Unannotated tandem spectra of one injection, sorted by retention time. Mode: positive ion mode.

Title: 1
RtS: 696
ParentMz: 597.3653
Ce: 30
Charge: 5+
mz: [237.0758, 281.1020, 221.1384, 325.1285, 430.1215, 386.0953, 369.1543, 238.0792, 243.1516, 385.0916, 562.2010, 429.1187, 580.2110, 413.1810, 282.1051, 265.1649, 326.1328, 283.1750]
i: [100, 55, 43, 38, 38, 29, 25, 18, 16, 15, 14, 11, 11, 10, 10, 9, 8, 7]

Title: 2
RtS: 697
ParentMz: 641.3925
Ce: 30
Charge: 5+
mz: [237.0759, 281.1021, 221.1385, 325.1285, 369.1548, 238.0793, 243.1514, 413.1803, 265.1646, 283.1748, 282.1057, 637.9867, 641.3923, 307.1182, 327.2023, 326.1327, 229.6516, 251.6651]
i: [100, 50, 39, 35, 23, 15, 13, 11, 11, 9, 9, 7, 7, 7, 7, 7, 7, 7]

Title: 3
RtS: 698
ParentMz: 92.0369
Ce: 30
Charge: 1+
mz: [52.0189, 89.0020]
i: [100, 53]

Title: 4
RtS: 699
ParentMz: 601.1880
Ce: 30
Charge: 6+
mz: [601.1893, 281.1022, 325.1284, 369.1547, 299.1395, 265.1644, 413.1809, 283.1744, 251.6645, 309.1916, 326.1327, 457.2069, 282.1057, 263.0913, 353.2173, 303.1337, 307.1186, 323.1139]
i: [100, 13, 9, 5, 4, 3, 3, 2, 2, 2, 2, 2, 2, 2, 2, 2, 1, 1]

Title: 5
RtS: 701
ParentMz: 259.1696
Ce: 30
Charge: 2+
mz: [85.0286, 57.0705, 88.0394, 69.0704, 144.5670, 162.1127, 71.0860, 60.0814, 55.0549, 81.0701, 95.0855, 83.0859, 86.9901, 144.1021, 461.2693, 151.5747, 447.2529, 68.2475]
i: [100, 45, 36, 28, 26, 23, 23, 20, 17, 15, 14, 14, 13, 13, 12, 12, 10, 10]

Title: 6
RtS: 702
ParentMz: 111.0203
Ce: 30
mz: [67.7710, 67.7751, 97.4224, 66.4976, 80.5099, 71.0023, 108.6631]
i: [100, 84, 68, 20, 20, 19, 18]

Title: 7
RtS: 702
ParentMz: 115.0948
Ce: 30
mz: [97.4251, 68.2670, 68.2631, 88.1955, 53.7967]
i: [100, 87, 77, 30, 28]

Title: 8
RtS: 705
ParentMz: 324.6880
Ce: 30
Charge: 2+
mz: [87.0441, 85.0285, 101.0597, 95.0856, 59.0499, 60.0813, 81.0701, 235.6670, 149.0237, 67.0547, 93.0697, 193.0492, 119.0856, 91.0542, 144.1019, 105.0700, 76.0397, 79.0545]
i: [100, 95, 88, 22, 20, 19, 18, 18, 18, 18, 17, 16, 14, 12, 12, 11, 10, 10]

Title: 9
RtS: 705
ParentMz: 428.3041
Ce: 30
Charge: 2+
mz: [89.0597, 133.0858, 117.0909, 193.0497, 110.0360, 385.0904, 87.0440, 177.1121, 415.2544, 447.2706, 664.4431, 606.4070, 237.0754, 175.1325, 149.0234, 411.2878, 73.0288, 393.2812]
i: [100, 77, 71, 38, 32, 24, 23, 22, 21, 19, 19, 17, 17, 15, 15, 14, 14, 11]

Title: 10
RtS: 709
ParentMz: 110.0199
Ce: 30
mz: [68.0997, 97.4262, 78.3199, 83.0621, 58.0311, 57.7121, 91.5140, 55.6194]
i: [100, 49, 18, 17, 16, 15, 13, 13]

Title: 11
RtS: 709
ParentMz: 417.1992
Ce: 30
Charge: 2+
mz: [206.0575, 206.5592, 184.0442, 325.1286, 89.0598, 303.1151, 385.0917, 325.6309, 195.1228, 133.0859, 311.6277, 473.1432, 399.3271, 333.6410, 184.5454, 193.0496, 429.1181, 303.6161]
i: [100, 23, 20, 18, 12, 9, 7, 6, 5, 5, 5, 4, 4, 4, 4, 4, 3, 3]

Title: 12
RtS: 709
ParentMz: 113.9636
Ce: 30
mz: [67.8503, 67.8462, 97.4275, 50.6695, 63.3961, 54.7357, 94.3079]
i: [100, 78, 49, 19, 18, 17, 17]

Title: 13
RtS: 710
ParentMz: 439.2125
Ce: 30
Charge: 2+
mz: [206.0575, 184.0442, 325.1284, 206.5591, 89.0597, 347.1414, 385.0915, 325.6301, 473.1439, 429.1185, 133.0858, 193.0493, 303.1154, 184.5459, 333.6425, 347.6429, 67.8411, 162.0310]
i: [100, 23, 22, 22, 17, 14, 11, 8, 7, 6, 6, 6, 6, 5, 4, 4, 4, 4]

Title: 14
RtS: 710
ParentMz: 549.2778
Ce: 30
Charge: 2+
mz: [193.0495, 89.0598, 110.0362, 237.0759, 149.0234, 385.0917, 133.0859, 429.1181, 206.0575, 435.7385, 87.0442, 177.1121, 427.2251, 531.7589, 88.0232, 888.4802, 194.0530, 436.2407]
i: [100, 52, 50, 48, 37, 33, 33, 31, 23, 19, 12, 11, 11, 11, 9, 9, 9, 8]

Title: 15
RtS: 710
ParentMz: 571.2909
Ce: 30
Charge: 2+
mz: [193.0496, 89.0598, 110.0363, 237.0759, 133.0859, 385.0918, 149.0235, 429.1182, 206.0576, 87.0442, 177.1122, 518.3265, 457.7518, 88.0232, 553.7726, 281.1019, 182.0813, 194.0531]
i: [100, 70, 57, 46, 43, 42, 40, 37, 21, 18, 14, 13, 12, 12, 10, 9, 8, 8]

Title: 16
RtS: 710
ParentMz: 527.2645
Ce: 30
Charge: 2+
mz: [206.0576, 193.0496, 89.0598, 110.0362, 133.0859, 237.0760, 149.0235, 385.0918, 184.0442, 429.1179, 206.5592, 87.0441, 177.1121, 73.0289, 443.7070, 435.1937, 413.7268, 88.0232]
i: [100, 77, 76, 52, 38, 34, 30, 29, 29, 24, 23, 19, 17, 15, 14, 12, 12, 12]

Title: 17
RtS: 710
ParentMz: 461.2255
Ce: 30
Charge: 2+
mz: [206.0575, 184.0443, 89.0598, 206.5592, 347.1415, 325.1283, 385.0917, 133.0858, 369.1545, 429.1181, 473.1443, 193.0495, 355.6546, 347.6435, 184.5458, 377.6679, 369.6568, 325.6301]
i: [100, 23, 21, 21, 18, 14, 13, 10, 10, 8, 8, 8, 7, 6, 4, 4, 4, 4]

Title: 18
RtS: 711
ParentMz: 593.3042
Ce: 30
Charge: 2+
mz: [193.0495, 89.0598, 110.0362, 429.1182, 133.0859, 237.0759, 385.0917, 149.0235, 206.0576, 303.1705, 180.1019, 177.1121, 87.0442, 575.7855, 88.0232, 479.7649, 281.1021, 740.4632]
i: [100, 75, 60, 53, 51, 49, 46, 38, 32, 30, 26, 18, 17, 15, 13, 12, 11, 10]

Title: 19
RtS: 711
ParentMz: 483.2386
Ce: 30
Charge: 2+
mz: [206.0576, 162.1125, 89.0598, 184.0443, 206.5592, 117.0910, 385.0919, 347.1416, 369.1548, 133.0859, 175.1330, 473.1444, 377.6680, 193.0496, 429.1183, 391.1674, 325.1287, 369.6560]
i: [100, 31, 30, 28, 22, 20, 16, 15, 15, 13, 10, 9, 9, 9, 9, 8, 8, 6]

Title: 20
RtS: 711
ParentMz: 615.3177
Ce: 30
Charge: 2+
mz: [193.0495, 89.0597, 429.1179, 133.0858, 110.0362, 385.0916, 237.0758, 206.0575, 149.0233, 87.0441, 177.1121, 597.7983, 184.0442, 473.1436, 784.4901, 430.1215, 281.1020, 88.0231]
i: [100, 86, 71, 61, 60, 50, 48, 47, 41, 23, 23, 21, 16, 14, 14, 12, 12, 10]

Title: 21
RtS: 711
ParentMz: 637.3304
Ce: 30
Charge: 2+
mz: [89.0598, 193.0496, 133.0859, 429.1181, 110.0363, 385.0919, 206.0576, 237.0759, 149.0235, 177.1122, 619.8118, 184.0444, 473.1445, 88.0232, 221.1386, 828.5152, 281.1022, 430.1214]
i: [100, 94, 81, 74, 61, 54, 51, 46, 40, 31, 19, 18, 16, 14, 14, 14, 13, 12]

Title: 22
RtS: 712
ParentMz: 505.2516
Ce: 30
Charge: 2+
mz: [206.0575, 89.0598, 184.0442, 206.5592, 385.0919, 133.0859, 369.1546, 391.1676, 193.0495, 429.1180, 399.6810, 473.1443, 347.1414, 413.1808, 184.5461, 377.6679, 488.2253, 391.6695]
i: [100, 35, 31, 21, 16, 16, 13, 12, 11, 9, 9, 8, 7, 7, 7, 6, 6, 5]

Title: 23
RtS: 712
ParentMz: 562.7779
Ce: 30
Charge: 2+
mz: [206.0576, 89.0598, 193.0496, 133.0859, 184.0443, 110.0363, 385.0920, 149.0235, 206.5592, 237.0759, 429.1185, 87.0442, 177.1122, 281.1021, 473.1440, 88.0232, 162.0312, 487.7334]
i: [100, 73, 48, 46, 33, 32, 26, 21, 19, 19, 17, 17, 14, 9, 9, 8, 8, 7]

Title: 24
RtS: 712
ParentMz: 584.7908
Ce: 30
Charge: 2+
mz: [89.0598, 206.0576, 133.0859, 193.0496, 110.0362, 184.0443, 87.0442, 149.0235, 177.1121, 237.0760, 429.1181, 385.0919, 206.5592, 88.0232, 102.0676, 281.1023, 162.0314, 221.1389]
i: [100, 95, 65, 51, 49, 34, 29, 27, 26, 24, 23, 23, 19, 13, 12, 11, 9, 9]

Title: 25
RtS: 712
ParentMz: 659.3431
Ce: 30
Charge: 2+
mz: [133.0859, 193.0496, 429.1182, 206.0576, 110.0362, 385.0919, 237.0759, 149.0235, 177.1122, 184.0444, 473.1443, 221.1386, 641.8256, 206.5593, 281.1021, 872.5412, 102.0676, 341.0656]
i: [100, 95, 85, 78, 66, 54, 44, 43, 40, 29, 24, 17, 16, 16, 15, 14, 13, 12]

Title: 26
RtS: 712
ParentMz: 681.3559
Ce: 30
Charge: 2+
mz: [133.0859, 193.0496, 429.1183, 206.0576, 110.0363, 385.0919, 149.0235, 237.0760, 177.1122, 184.0443, 473.1444, 221.1386, 102.0676, 663.8383, 281.1022, 206.5592, 430.1217, 124.0807]
i: [100, 88, 82, 72, 60, 59, 43, 41, 40, 28, 24, 19, 16, 15, 14, 14, 13, 12]

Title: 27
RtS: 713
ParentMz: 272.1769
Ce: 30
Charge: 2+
mz: [85.0286, 69.0704, 83.0857, 55.0549, 90.0550, 97.1011, 88.0394, 81.0702, 162.1132, 95.0856, 60.0814, 447.2535, 144.5669, 461.2654, 57.0705, 68.5409, 155.6043, 144.1020]
i: [100, 73, 48, 46, 37, 28, 27, 22, 20, 20, 19, 18, 18, 18, 15, 13, 13, 12]

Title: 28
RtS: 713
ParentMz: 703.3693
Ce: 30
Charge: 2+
mz: [133.0859, 206.0576, 193.0496, 429.1183, 385.0919, 110.0362, 149.0235, 177.1122, 237.0759, 184.0444, 473.1443, 206.5592, 221.1387, 102.0676, 281.1024, 430.1210, 117.0910, 694.8565]
i: [100, 82, 78, 72, 54, 54, 42, 40, 33, 28, 22, 17, 16, 15, 13, 13, 11, 11]

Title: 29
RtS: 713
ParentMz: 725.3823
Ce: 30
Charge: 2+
mz: [133.0859, 193.0496, 206.0576, 429.1183, 385.0920, 110.0363, 177.1122, 149.0235, 237.0760, 184.0443, 473.1443, 221.1386, 725.3820, 206.5593, 102.0676, 430.1218, 716.8702, 281.1021]
i: [100, 77, 73, 72, 59, 45, 40, 40, 31, 29, 25, 19, 17, 16, 15, 14, 13, 12]

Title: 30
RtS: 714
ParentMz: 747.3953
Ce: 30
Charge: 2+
mz: [133.0859, 206.0576, 429.1183, 193.0496, 385.0919, 177.1122, 110.0363, 149.0235, 184.0443, 237.0760, 473.1443, 206.5594, 747.3961, 221.1387, 738.8821, 430.1217, 281.1021, 517.1705]
i: [100, 89, 71, 70, 56, 42, 41, 38, 33, 31, 28, 19, 19, 18, 13, 13, 13, 12]

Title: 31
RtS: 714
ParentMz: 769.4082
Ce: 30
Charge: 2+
mz: [133.0859, 206.0576, 429.1183, 193.0496, 385.0918, 177.1121, 149.0234, 237.0758, 110.0362, 473.1441, 184.0443, 769.4116, 206.5592, 221.1386, 430.1215, 386.0953, 117.0909, 760.8949]
i: [100, 82, 72, 65, 60, 39, 31, 30, 29, 29, 27, 26, 20, 18, 15, 13, 12, 12]

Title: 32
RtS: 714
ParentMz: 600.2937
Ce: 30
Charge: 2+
mz: [206.0574, 89.0597, 133.0858, 193.0495, 184.0442, 110.0362, 87.0441, 177.1121, 206.5592, 299.1391, 385.0914, 103.0389, 149.0234, 429.1183, 102.0675, 237.0757, 221.1383, 162.0312]
i: [100, 78, 58, 33, 32, 27, 26, 23, 20, 19, 19, 16, 15, 14, 12, 12, 9, 9]

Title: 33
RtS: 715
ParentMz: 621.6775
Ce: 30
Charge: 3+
mz: [206.0575, 133.0858, 193.0495, 184.0442, 385.0918, 177.1121, 206.5592, 429.1184, 149.0234, 237.0759, 473.1444, 221.1385, 162.0311, 281.1020, 199.1252, 184.5458, 325.1285, 207.0612]
i: [100, 44, 35, 30, 24, 23, 22, 17, 17, 14, 11, 10, 10, 6, 6, 6, 5, 4]

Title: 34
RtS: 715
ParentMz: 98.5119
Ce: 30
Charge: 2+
mz: [81.0700, 67.7634, 87.0041, 57.9354, 72.9378, 113.9641, 79.0548, 56.9430, 67.7593, 131.9743, 90.9478, 55.0550, 88.0047, 115.9640, 71.0499, 53.0393, 65.6759, 96.0098]
i: [100, 71, 52, 48, 47, 39, 34, 28, 25, 24, 23, 17, 16, 15, 14, 11, 11, 11]

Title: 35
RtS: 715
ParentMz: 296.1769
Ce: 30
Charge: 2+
mz: [85.0285, 60.0814, 81.0701, 67.0547, 296.1772, 95.0855, 93.0699, 91.0542, 79.0545, 105.0698, 144.1019, 235.6669, 119.0855, 88.0394, 131.0854, 107.0855, 162.1125, 133.1010]
i: [100, 27, 19, 17, 16, 15, 15, 14, 13, 13, 12, 12, 11, 10, 10, 9, 9, 9]

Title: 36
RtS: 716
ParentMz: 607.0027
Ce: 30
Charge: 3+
mz: [206.0574, 133.0858, 184.0442, 193.0495, 206.5592, 177.1121, 385.0916, 149.0235, 429.1182, 162.0311, 473.1443, 237.0758, 221.1385, 184.5459, 281.1021, 199.1252, 386.0950, 131.0702]
i: [100, 40, 32, 24, 24, 20, 20, 13, 13, 11, 10, 9, 8, 7, 5, 5, 4, 4]

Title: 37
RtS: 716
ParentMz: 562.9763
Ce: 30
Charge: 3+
mz: [206.0575, 133.0858, 184.0442, 206.5592, 193.0495, 385.0918, 177.1121, 149.0234, 429.1180, 162.0312, 473.1442, 221.1386, 237.0760, 184.5458, 386.0952, 281.1021, 199.1254, 325.1282]
i: [100, 32, 31, 23, 17, 16, 14, 11, 9, 9, 9, 6, 6, 5, 4, 4, 4, 4]

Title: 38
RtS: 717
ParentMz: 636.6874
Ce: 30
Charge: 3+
mz: [206.0577, 133.0859, 184.0443, 193.0497, 206.5593, 177.1122, 385.0919, 149.0235, 429.1187, 162.0313, 237.0762, 221.1388, 473.1446, 346.1484, 345.1451, 184.5461, 281.1024, 199.1252]
i: [100, 40, 33, 28, 26, 22, 21, 14, 13, 11, 10, 10, 10, 9, 7, 7, 6, 5]

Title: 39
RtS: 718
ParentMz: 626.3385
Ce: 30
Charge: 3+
mz: [206.0576, 133.0859, 184.0443, 206.5593, 193.0496, 177.1122, 385.0920, 149.0235, 429.1182, 162.0314, 221.1387, 473.1449, 237.0760, 184.5461, 281.1022, 131.0702, 325.1284, 517.1698]
i: [100, 44, 34, 26, 25, 21, 18, 14, 13, 10, 9, 9, 9, 8, 7, 5, 5, 4]

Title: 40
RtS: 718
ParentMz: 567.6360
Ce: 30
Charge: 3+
mz: [206.0576, 133.0859, 206.5592, 184.0443, 177.1123, 193.0496, 385.0919, 149.0235, 162.0311, 473.1465, 429.1173, 184.5459, 221.1387, 237.0757, 131.0703, 281.1024, 207.0610, 117.0909]
i: [100, 41, 29, 29, 18, 17, 16, 10, 10, 7, 7, 7, 7, 6, 6, 5, 4, 4]

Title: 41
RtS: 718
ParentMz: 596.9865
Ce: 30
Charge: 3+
mz: [206.0577, 133.0860, 184.0443, 193.0496, 206.5594, 177.1123, 385.0922, 149.0234, 162.0313, 429.1181, 221.1387, 473.1450, 184.5460, 237.0760, 131.0703, 281.1026, 207.0613, 124.0806]
i: [100, 44, 30, 25, 23, 19, 15, 13, 11, 9, 8, 8, 8, 7, 5, 5, 5, 5]

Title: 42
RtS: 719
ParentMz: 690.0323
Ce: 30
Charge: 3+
mz: [206.0577, 184.0443, 193.0497, 177.1122, 206.5594, 385.0920, 221.1387, 149.0235, 429.1188, 237.0760, 162.0312, 473.1458, 281.1025, 184.5462, 199.1254, 207.0615, 325.1284, 146.0939]
i: [100, 36, 31, 28, 26, 21, 17, 15, 14, 13, 12, 9, 9, 7, 7, 6, 6, 6]

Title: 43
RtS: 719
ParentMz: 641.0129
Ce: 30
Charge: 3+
mz: [206.0576, 133.0859, 184.0443, 193.0497, 177.1121, 206.5592, 385.0920, 149.0234, 237.0764, 162.0312, 221.1387, 429.1186, 281.1023, 199.1255, 473.1456, 325.1285, 207.0617, 184.5459]
i: [100, 53, 34, 30, 30, 26, 21, 18, 14, 14, 12, 12, 10, 8, 8, 8, 7, 6]

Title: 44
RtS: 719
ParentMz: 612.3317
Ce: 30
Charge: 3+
mz: [206.0576, 133.0859, 184.0443, 193.0497, 206.5593, 177.1122, 594.4424, 149.0235, 385.0921, 162.0312, 237.0760, 221.1383, 429.1192, 281.1021, 473.1437, 184.5460, 199.1255, 131.0703]
i: [100, 49, 33, 29, 25, 23, 18, 17, 16, 14, 13, 12, 11, 8, 8, 7, 6, 6]

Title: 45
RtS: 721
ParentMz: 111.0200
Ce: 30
mz: [60.9208, 59.5961, 70.6079, 50.0357, 58.2394]
i: [100, 87, 86, 78, 72]

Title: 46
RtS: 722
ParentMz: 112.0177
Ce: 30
mz: [68.3913, 68.3874, 97.4220, 97.4275, 52.3148, 60.3535, 101.1246, 60.6594]
i: [100, 79, 63, 48, 39, 33, 32, 30]

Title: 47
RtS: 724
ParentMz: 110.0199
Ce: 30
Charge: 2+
mz: [97.4262, 93.9992, 176.0913, 97.6101, 95.8461, 87.3474, 103.9121, 103.8900, 50.2400, 56.3405, 55.8740, 103.7405, 67.6312]
i: [100, 73, 72, 70, 70, 69, 65, 64, 63, 63, 63, 62, 57]

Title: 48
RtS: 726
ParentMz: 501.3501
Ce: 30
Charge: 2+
mz: [89.0598, 117.0910, 133.0860, 206.0576, 193.0495, 251.0914, 87.0441, 175.1332, 110.0364, 177.1120, 184.0439, 149.0232, 73.0288, 101.0596, 281.1031, 206.5587, 636.4152, 237.0760]
i: [100, 76, 56, 50, 43, 36, 31, 24, 23, 23, 22, 21, 18, 18, 13, 12, 12, 11]

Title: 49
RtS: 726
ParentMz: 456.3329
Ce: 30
mz: [385.3102, 403.3207, 456.3303, 85.0305, 59.0512, 129.0932, 367.2996, 59.0478, 386.3135, 349.2890, 135.1190, 121.1033, 95.0875, 117.0931, 213.1638, 145.1036, 253.1951, 159.1171]
i: [100, 49, 43, 22, 19, 19, 16, 12, 12, 11, 11, 9, 9, 8, 8, 8, 8, 8]

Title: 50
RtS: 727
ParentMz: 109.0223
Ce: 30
mz: [68.6150, 97.4245, 88.1098, 72.1820, 53.9337, 102.4861, 51.6587]
i: [100, 68, 37, 33, 31, 30, 28]

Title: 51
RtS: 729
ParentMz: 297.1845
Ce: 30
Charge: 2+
mz: [85.0286, 60.0814, 81.0701, 95.0855, 67.0548, 93.0698, 88.0394, 162.1123, 79.0546, 236.6748, 91.0541, 256.1539, 105.0697, 69.0703, 297.1848, 144.1020, 119.0857, 194.6283]
i: [100, 29, 26, 23, 23, 21, 17, 14, 14, 14, 14, 14, 13, 13, 13, 12, 12, 11]

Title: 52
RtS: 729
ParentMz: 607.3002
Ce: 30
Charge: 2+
mz: [206.0575, 89.0597, 193.0494, 133.0858, 110.0362, 184.0442, 87.0442, 429.1182, 149.0233, 385.0918, 237.0757, 206.5591, 302.0786, 177.1120, 473.1442, 103.0388, 281.1022, 102.0676]
i: [100, 93, 70, 65, 45, 35, 35, 33, 32, 30, 30, 26, 25, 24, 14, 12, 12, 12]

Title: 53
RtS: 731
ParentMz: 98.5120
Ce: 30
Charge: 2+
mz: [87.0041, 72.9376, 81.0702, 57.9354, 113.9637, 90.9476, 131.9740, 56.9429, 79.0545, 88.0042, 96.0089, 116.9719, 98.5118, 55.0549, 108.9584, 55.9349, 97.0094, 154.9897]
i: [100, 93, 81, 75, 67, 45, 43, 33, 28, 20, 19, 19, 18, 14, 12, 12, 10, 10]

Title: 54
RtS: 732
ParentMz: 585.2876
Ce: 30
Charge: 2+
mz: [206.0575, 89.0597, 133.0858, 184.0441, 193.0494, 110.0362, 87.0441, 302.0784, 177.1121, 385.0916, 149.0233, 206.5590, 473.1445, 237.0753, 435.6917, 429.1184, 131.0702, 162.0310]
i: [100, 64, 45, 35, 24, 21, 19, 19, 16, 16, 15, 15, 11, 11, 10, 9, 8, 8]

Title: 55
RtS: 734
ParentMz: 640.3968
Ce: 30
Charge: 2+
mz: [355.2631, 373.2737, 409.1823, 871.5011, 427.1928, 89.0597, 853.4911, 356.2665, 133.0858, 835.4807, 445.2032, 302.0786, 206.0575, 872.5034, 407.1662, 463.2143, 410.1855, 110.0362]
i: [100, 43, 39, 28, 27, 21, 20, 18, 16, 16, 15, 14, 13, 12, 11, 8, 8, 8]

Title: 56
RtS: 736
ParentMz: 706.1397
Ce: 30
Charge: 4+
mz: [302.0789, 206.0577, 302.5807, 237.0762, 385.0922, 221.1389, 206.5593, 281.1022, 429.1185, 280.0654, 577.1343, 199.1256, 303.0822, 621.1607, 194.0532, 325.1284, 665.1893, 386.0955]
i: [100, 55, 34, 22, 21, 16, 16, 13, 12, 12, 12, 10, 9, 9, 6, 6, 6, 6]

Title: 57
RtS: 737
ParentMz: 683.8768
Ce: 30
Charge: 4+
mz: [302.0787, 206.0575, 193.0496, 302.5804, 385.0918, 237.0758, 221.1385, 206.5593, 429.1192, 281.1023, 577.1349, 280.0652, 303.0811, 325.1295, 199.1254, 473.1445, 621.1625, 399.1066]
i: [100, 71, 65, 42, 26, 25, 19, 16, 15, 14, 14, 11, 11, 10, 9, 9, 9, 7]

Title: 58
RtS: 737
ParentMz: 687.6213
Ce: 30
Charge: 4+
mz: [302.0787, 206.0575, 193.0496, 302.5804, 385.0918, 237.0758, 221.1387, 429.1173, 206.5591, 577.1327, 281.1019, 280.0655, 473.1451, 303.0814, 687.6222, 621.1582, 199.1249, 325.1273]
i: [100, 55, 44, 34, 19, 17, 13, 12, 12, 11, 10, 9, 8, 8, 7, 7, 7, 6]

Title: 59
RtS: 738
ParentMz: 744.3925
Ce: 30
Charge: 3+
mz: [302.0786, 193.0495, 206.0575, 302.5803, 237.0758, 177.1121, 385.0918, 621.1605, 577.1342, 184.0442, 429.1183, 221.1385, 206.5590, 281.1022, 280.0653, 665.1868, 303.0816, 733.0480]
i: [100, 84, 54, 34, 33, 30, 28, 24, 21, 20, 19, 13, 12, 12, 10, 10, 9, 9]

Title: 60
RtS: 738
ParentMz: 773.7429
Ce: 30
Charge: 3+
mz: [302.0786, 193.0495, 206.0574, 302.5802, 237.0758, 385.0917, 177.1121, 577.1337, 621.1603, 184.0441, 429.1187, 280.0654, 206.5593, 281.1019, 221.1385, 773.7439, 194.0528, 665.1854]
i: [100, 80, 53, 35, 29, 26, 26, 20, 19, 19, 15, 13, 13, 11, 11, 9, 8, 8]

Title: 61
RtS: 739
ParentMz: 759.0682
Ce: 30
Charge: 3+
mz: [302.0788, 193.0496, 206.0576, 302.5806, 177.1122, 385.0918, 237.0760, 621.1609, 577.1349, 184.0443, 429.1183, 206.5593, 221.1387, 281.1017, 665.1876, 280.0655, 753.7297, 759.0685]
i: [100, 66, 45, 35, 24, 23, 23, 18, 16, 16, 13, 11, 10, 10, 10, 10, 9, 7]

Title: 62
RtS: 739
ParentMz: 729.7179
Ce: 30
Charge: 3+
mz: [302.0788, 193.0496, 206.0575, 302.5805, 237.0759, 385.0920, 177.1122, 184.0443, 621.1606, 577.1346, 429.1183, 206.5591, 221.1387, 280.0655, 303.0819, 724.3776, 718.3738, 281.1019]
i: [100, 70, 49, 33, 27, 26, 25, 17, 17, 16, 14, 13, 12, 10, 10, 9, 9, 9]

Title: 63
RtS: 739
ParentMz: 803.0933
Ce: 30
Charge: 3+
mz: [302.0787, 193.0496, 206.0577, 302.5803, 356.2671, 237.0760, 177.1122, 385.0916, 355.2632, 577.1345, 621.1596, 221.1385, 429.1184, 374.2775, 184.0445, 206.5589, 373.2739, 803.1034]
i: [100, 90, 64, 41, 38, 38, 35, 34, 29, 28, 24, 21, 21, 20, 20, 17, 16, 16]

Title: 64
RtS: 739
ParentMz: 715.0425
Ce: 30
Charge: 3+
mz: [302.0788, 193.0496, 206.0576, 149.0235, 302.5804, 385.0920, 237.0759, 177.1122, 184.0443, 621.1599, 577.1348, 429.1183, 206.5592, 280.0658, 221.1386, 281.1017, 665.1874, 194.0531]
i: [100, 63, 46, 35, 32, 25, 23, 22, 17, 14, 14, 13, 12, 11, 10, 9, 8, 7]

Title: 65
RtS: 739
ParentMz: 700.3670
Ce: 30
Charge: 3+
mz: [302.0789, 193.0496, 237.0760, 206.0576, 149.0235, 302.5806, 385.0919, 177.1122, 429.1186, 665.1865, 184.0443, 621.1611, 577.1344, 280.0656, 473.1448, 206.5594, 281.1021, 221.1386]
i: [100, 70, 50, 43, 41, 36, 24, 21, 20, 18, 16, 14, 14, 12, 11, 10, 9, 9]

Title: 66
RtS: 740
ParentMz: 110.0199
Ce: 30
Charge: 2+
mz: [163.5781, 103.1086, 219.2279, 132.6382]
i: [100, 99, 96, 90]

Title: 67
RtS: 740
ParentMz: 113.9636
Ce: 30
mz: [97.4258, 52.2770]
i: [100, 16]

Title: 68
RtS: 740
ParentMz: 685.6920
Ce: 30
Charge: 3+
mz: [302.0789, 193.0496, 206.0577, 302.5805, 149.0235, 177.1123, 385.0919, 184.0443, 237.0760, 280.0659, 206.5593, 577.1346, 429.1187, 281.1021, 221.1388, 303.0818, 621.1605, 325.1288]
i: [100, 52, 50, 39, 28, 20, 18, 17, 16, 14, 12, 11, 11, 9, 9, 8, 7, 6]

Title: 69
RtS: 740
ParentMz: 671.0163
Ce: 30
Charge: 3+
mz: [302.0786, 193.0495, 206.0575, 302.5804, 149.0233, 177.1120, 385.0916, 237.0758, 184.0442, 577.1348, 280.0655, 206.5594, 221.1384, 429.1180, 281.1013, 303.0816, 621.1609, 665.1858]
i: [100, 40, 37, 33, 20, 18, 15, 14, 12, 10, 9, 9, 8, 8, 7, 7, 6, 5]

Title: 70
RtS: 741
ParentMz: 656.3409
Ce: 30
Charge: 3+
mz: [302.0786, 206.0575, 193.0495, 302.5804, 149.0234, 385.0919, 177.1121, 184.0441, 237.0757, 280.0652, 281.1013, 577.1348, 206.5591, 429.1176, 303.0813, 221.1385, 621.1605, 665.1866]
i: [100, 41, 40, 35, 23, 15, 15, 14, 14, 9, 9, 8, 8, 8, 8, 7, 7, 5]

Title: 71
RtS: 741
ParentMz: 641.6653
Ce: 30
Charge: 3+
mz: [302.0785, 206.0575, 133.0858, 302.5803, 193.0495, 149.0233, 177.1120, 385.0916, 237.0757, 184.0442, 280.0653, 577.1336, 221.1386, 206.5589, 281.1020, 429.1170, 303.0811, 621.1597]
i: [100, 36, 35, 32, 30, 16, 16, 12, 10, 9, 9, 8, 8, 7, 6, 6, 6, 5]

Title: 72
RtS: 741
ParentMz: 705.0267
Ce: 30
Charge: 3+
mz: [302.0786, 193.0495, 206.0575, 302.5803, 149.0234, 177.1121, 237.0758, 385.0915, 184.0443, 429.1182, 577.1335, 206.5592, 281.1024, 280.0651, 398.0995, 303.0816, 221.1384, 621.1584]
i: [100, 48, 44, 30, 28, 20, 19, 16, 16, 10, 10, 10, 9, 9, 8, 8, 7, 7]

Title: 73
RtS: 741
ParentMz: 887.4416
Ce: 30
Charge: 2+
mz: [302.0784, 193.0495, 149.0233, 133.0858, 887.4428, 621.1599, 577.1338, 206.0574, 177.1119, 237.0758, 302.5802, 385.0913, 879.4306, 878.9291, 665.1860, 622.1622, 429.1184, 184.0442]
i: [100, 95, 83, 77, 66, 52, 36, 36, 35, 34, 31, 29, 28, 24, 24, 17, 17, 16]

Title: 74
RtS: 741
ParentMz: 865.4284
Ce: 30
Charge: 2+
mz: [302.0786, 193.0495, 133.0858, 149.0233, 621.1599, 577.1342, 206.0573, 302.5801, 237.0757, 865.4291, 177.1120, 385.0915, 857.4182, 665.1865, 856.9161, 622.1630, 429.1176, 184.0442]
i: [100, 91, 81, 79, 55, 38, 36, 35, 35, 33, 29, 27, 22, 20, 17, 17, 16, 14]

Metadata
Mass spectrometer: Thermo Scientific Q Exactive Plus
